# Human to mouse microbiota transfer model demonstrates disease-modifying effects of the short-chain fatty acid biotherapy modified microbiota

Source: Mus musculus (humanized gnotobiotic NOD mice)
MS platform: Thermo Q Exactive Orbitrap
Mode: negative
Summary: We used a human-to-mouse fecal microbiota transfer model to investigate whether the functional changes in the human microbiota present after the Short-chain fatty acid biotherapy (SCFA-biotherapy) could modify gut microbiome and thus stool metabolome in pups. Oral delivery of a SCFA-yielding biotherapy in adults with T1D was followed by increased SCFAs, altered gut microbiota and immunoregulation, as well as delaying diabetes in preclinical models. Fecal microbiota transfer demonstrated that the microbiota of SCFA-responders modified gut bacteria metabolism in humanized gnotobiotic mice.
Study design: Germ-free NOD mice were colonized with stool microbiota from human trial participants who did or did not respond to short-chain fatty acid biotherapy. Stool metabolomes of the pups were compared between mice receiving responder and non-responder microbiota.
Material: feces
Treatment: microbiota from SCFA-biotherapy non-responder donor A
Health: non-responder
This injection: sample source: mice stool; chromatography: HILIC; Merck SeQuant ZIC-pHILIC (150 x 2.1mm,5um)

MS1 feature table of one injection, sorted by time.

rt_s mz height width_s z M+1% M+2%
658 223.0610 4.1e5 17 - - -
658 227.0366 4.0e5 10 - - -
659 323.0771 1.0e6 24 - - -
659 279.0974 1.0e6 24 - - -
659 411.1357 3.9e5 19 - - -
659 214.0443 3.6e5 5 - - -
659 316.1031 3.5e5 36 - - -
659 283.2639 3.5e5 70 - - -
659 178.0717 2.8e5 12 - - -
660 120.0502 8.2e5 11 - - -
660 236.0542 4.5e5 22 - - -
660 369.1407 3.8e5 20 - - -
660 290.0710 3.0e5 4 - - -
660 282.2518 2.9e5 56 - - -
660 300.1059 2.8e5 7 - - -
661 144.0300 8.2e5 15 - - -
661 181.0868 7.1e5 10 - - -
661 277.1282 5.4e5 26 - - -
661 264.1089 3.8e5 25 - - -
662 342.1179 4.3e5 31 - - -
662 298.0558 4.1e5 13 - - -
662 216.0507 3.8e5 15 - - -
662 126.0194 3.7e5 15 - - -
662 138.0195 3.3e5 15 - - -
662 384.1293 3.3e5 15 - - -
662 297.1086 3.3e5 36 - - -
662 318.1188 2.8e5 25 - - -
662 250.0710 2.7e5 13 - - -
663 176.0561 1.6e6 33 - - -
663 254.1031 1.3e6 19 - - -
663 160.0807 3.4e5 16 - - -
663 272.1128 3.1e5 66 - - -
663 338.0879 2.8e5 9 - - -
664 360.1418 2.0e6 19 1 15 -
664 166.0544 1.3e6 210 - - -
664 242.1119 1.2e6 17 - - -
664 333.1303 7.8e5 30 - - -
664 241.0825 6.5e5 19 - - -
664 225.0377 5.9e5 17 - - -
664 148.0626 4.0e5 17 - - -
664 251.0226 3.6e5 13 - - -
664 309.0600 3.2e5 12 - - -
664 240.0967 3.2e5 21 - - -
664 198.0402 2.9e5 13 - - -
664 387.1416 2.8e5 11 - - -
665 204.0300 1.5e6 15 - - -
665 267.0966 9.5e5 31 - - -
665 593.1489 5.3e5 19 - - -
665 515.1540 3.6e5 8 - - -
665 181.0598 3.6e5 20 - - -
665 343.1019 3.5e5 21 - - -
665 213.0514 3.5e5 11 - - -
665 216.0596 3.1e5 24 - - -
666 276.0731 1.1e6 18 - - -
666 261.1341 6.3e5 14 - - -
666 234.0517 5.2e5 15 - - -
666 137.0242 3.3e5 24 - - -
666 399.1508 3.2e5 26 - - -
666 413.1067 3.1e5 23 - - -
667 373.1245 3.4e5 8 - - -
667 207.0870 3.1e5 42 - - -
668 245.1137 1.3e6 32 - - -
668 338.1092 5.1e5 22 - - -
668 171.0773 5.0e5 12 - - -
668 231.0758 4.4e5 22 - - -
668 327.0700 3.9e5 88 - - -
668 159.0298 3.0e5 10 - - -
668 254.1146 3.0e5 19 - - -
668 137.0354 2.9e6 21 - - -
668 260.0768 1.7e6 34 - - -
668 330.1311 5.8e5 23 - - -
668 172.0249 4.1e5 35 - - -
668 229.1080 3.5e5 21 - - -
668 303.1197 3.4e5 16 - - -
668 463.1830 3.1e5 16 - - -
668 231.1233 3.0e5 13 - - -
668 159.0663 3.0e5 34 - - -
668 275.1124 2.8e5 12 - - -
669 332.0773 8.3e5 22 - - -
669 206.0825 6.3e5 12 - - -
669 354.0826 3.8e5 21 - - -
669 385.1711 3.0e5 16 - - -
670 239.1034 2.3e6 18 1 15 -
670 197.0123 9.7e5 16 - - -
670 233.0453 3.8e5 11 - - -
670 221.0123 3.6e5 15 - - -
670 136.0402 3.6e5 22 - - -
671 116.0715 2.9e6 15 - - -
671 410.1312 1.2e6 48 - - -
671 197.0929 9.4e5 16 - - -
671 296.0995 7.4e5 33 - - -
671 339.1180 3.8e5 25 - - -
671 113.0607 3.5e5 16 - - -
671 360.1767 2.8e5 28 - - -
671 430.1338 2.7e5 48 - - -
672 89.0241 1.7e6 23 - - -
672 202.0177 1.6e6 15 - - -
672 179.0822 1.5e6 15 - - -
672 191.0824 1.5e6 15 - - -
672 427.1388 1.2e6 11 - - -
672 218.0663 1.2e6 28 - - -
672 288.0812 5.9e5 33 - - -
672 184.0249 4.8e5 21 - - -
672 257.1142 4.0e5 40 - - -
672 217.0821 3.8e5 19 - - -
672 465.1708 3.3e5 10 - - -
672 261.0852 2.9e5 15 - - -
672 221.0927 2.9e5 8 - - -
672 579.2207 2.7e5 8 - - -
672 107.0613 2.7e5 5 - - -
673 167.0017 1.6e6 15 - - -
673 273.0611 1.5e6 45 - - -
673 269.1142 1.3e6 26 - - -
673 350.1205 1.0e6 34 - - -
673 347.1137 7.1e5 27 - - -
673 325.0972 6.0e5 18 - - -
673 189.0333 3.2e5 19 - - -
673 217.1186 3.0e5 8 - - -
673 186.0883 3.0e5 17 - - -
674 421.1347 1.3e6 35 - - -
674 219.0507 1.3e6 27 - - -
674 291.0717 8.2e5 15 - - -
674 123.0556 5.7e5 13 - - -
674 117.0191 4.4e5 23 - - -
674 153.0191 3.1e5 26 - - -
675 319.0603 1.3e6 16 - - -
675 578.2190 6.2e5 19 - - -
675 256.2361 2.9e5 123 - - -
676 319.0818 1.4e6 19 - - -
676 446.1776 1.1e6 16 1 28 -
676 93.0450 8.4e5 12 - - -
676 284.0442 8.3e5 14 - - -
676 428.1414 6.2e5 26 - - -
676 243.0613 3.8e5 25 - - -
676 405.1176 3.1e5 12 - - -
677 157.0504 2.3e6 33 - - -
677 199.0610 2.1e6 21 1 9 -
677 245.0665 1.7e6 30 - - -
677 165.0765 1.1e6 21 - - -
677 189.0879 1.0e6 22 - - -
677 152.0352 4.2e5 15 - - -
678 281.1144 1.1e6 34 - - -
678 180.0276 6.6e5 23 - - -
678 176.0021 5.9e5 13 - - -
678 315.0701 3.1e5 16 - - -
678 188.0561 6.9e5 26 - - -
678 357.2248 3.2e5 27 - - -
679 159.0489 1.5e6 23 - - -
679 449.1290 1.4e6 20 - - -
679 210.0769 1.3e6 14 - - -
679 262.0719 1.0e6 17 - - -
679 236.1138 6.2e5 18 - - -
679 292.1662 4.4e5 14 - - -
679 150.0557 4.3e5 16 - - -
679 271.0460 2.8e5 13 - - -
680 273.0968 3.0e5 39 - - -
680 215.0665 2.8e5 25 - - -
681 245.1025 4.2e5 36 - - -
681 422.1361 3.6e5 35 - - -
681 355.1502 3.4e5 32 - - -
681 280.0934 3.0e5 29 - - -
681 234.0979 3.0e5 40 - - -
681 359.2290 2.9e5 31 - - -
682 306.1191 1.1e6 71 - - -
682 365.1340 7.8e5 15 - - -
682 214.0826 5.1e5 50 - - -
682 193.0173 4.1e5 11 - - -
682 171.0660 3.6e5 35 - - -
683 355.1020 7.3e5 27 - - -
683 255.0871 5.7e5 56 - - -
683 329.0854 3.8e5 33 - - -
683 154.0571 3.7e5 13 - - -
683 243.0867 3.0e5 38 - - -
683 259.1659 2.9e5 13 - - -
683 159.0373 2.9e5 20 - - -
683 357.1406 2.7e5 18 - - -
684 172.0977 4.2e5 35 - - -
685 201.0514 2.6e6 15 1 10 -
685 408.1153 2.5e6 17 1 23 -
685 343.1175 4.2e5 18 - - -
685 187.0246 3.5e5 34 - - -
686 300.1205 1.8e6 38 - - -
686 155.0460 1.5e6 17 - - -
686 349.1138 5.2e5 15 - - -
686 391.1231 4.1e5 45 - - -
686 430.0970 4.0e5 15 - - -
686 399.1764 3.8e5 23 - - -
686 219.0982 3.6e5 39 - - -
687 239.0920 2.5e6 44 - - -
687 282.0287 1.1e6 14 - - -
687 329.2188 7.1e5 34 - - -
687 325.1531 5.1e5 25 - - -
688 175.0245 5.7e5 26 - - -
688 275.1247 4.4e5 25 - - -
688 347.0953 3.4e5 30 - - -
688 355.0667 3.2e5 18 - - -
688 217.0283 2.9e5 11 - - -
688 278.1240 1.1e6 40 - - -
688 184.0725 5.6e5 17 - - -
688 219.0872 4.8e5 41 - - -
